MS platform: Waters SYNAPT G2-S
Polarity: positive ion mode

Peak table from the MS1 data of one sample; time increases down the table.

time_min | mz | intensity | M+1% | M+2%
10.52 | 669.4217 | 4.0e3 | - | -
10.52 | 686.4436 | 3.9e3 | - | -
10.52 | 679.9258 | 3.9e3 | - | -
10.52 | 704.1101 | 3.3e3 | - | -
10.60 | 763.4819 | 8.8e3 | - | -
10.60 | 796.5000 | 6.0e3 | - | -
10.60 | 687.4414 | 5.8e3 | - | -
10.60 | 718.4627 | 5.8e3 | - | -
10.60 | 755.6801 | 5.5e3 | - | -
10.60 | 717.8545 | 4.8e3 | - | -
10.60 | 767.8782 | 4.6e3 | - | -
10.60 | 695.2597 | 4.5e3 | - | -
10.60 | 697.1005 | 4.4e3 | - | -
10.60 | 754.4902 | 4.2e3 | - | -
10.60 | 682.4297 | 4.1e3 | - | -
10.60 | 695.4512 | 4.1e3 | - | -
10.60 | 688.2353 | 4.1e3 | - | -
10.60 | 728.8647 | 3.7e3 | - | -
10.60 | 746.6717 | 3.7e3 | - | -
10.60 | 712.9534 | 3.6e3 | - | -
10.60 | 667.9137 | 3.5e3 | 109 | -
10.60 | 709.2455 | 3.5e3 | - | -
10.60 | 699.9362 | 2.9e3 | - | -
10.60 | 729.9648 | 2.9e3 | - | -
10.60 | 784.9934 | 2.7e3 | - | -
10.66 | 746.4757 | 6.0e3 | - | -
10.66 | 702.4381 | 5.1e3 | - | -
10.66 | 780.5475 | 4.9e3 | - | -
10.66 | 807.5112 | 4.9e3 | - | -
10.66 | 758.8718 | 4.5e3 | - | -
10.66 | 746.8715 | 4.5e3 | - | -
10.66 | 691.8283 | 3.9e3 | - | -
10.66 | 724.4544 | 3.7e3 | - | -
10.66 | 797.5157 | 3.5e3 | - | -
10.66 | 692.1015 | 3.3e3 | - | -
10.66 | 738.2651 | 3.3e3 | - | -
10.66 | 691.6333 | 2.8e3 | - | -
10.72 | 758.4837 | 5.2e3 | - | -
10.72 | 746.2859 | 4.3e3 | - | -
10.72 | 804.5216 | 4.3e3 | - | -
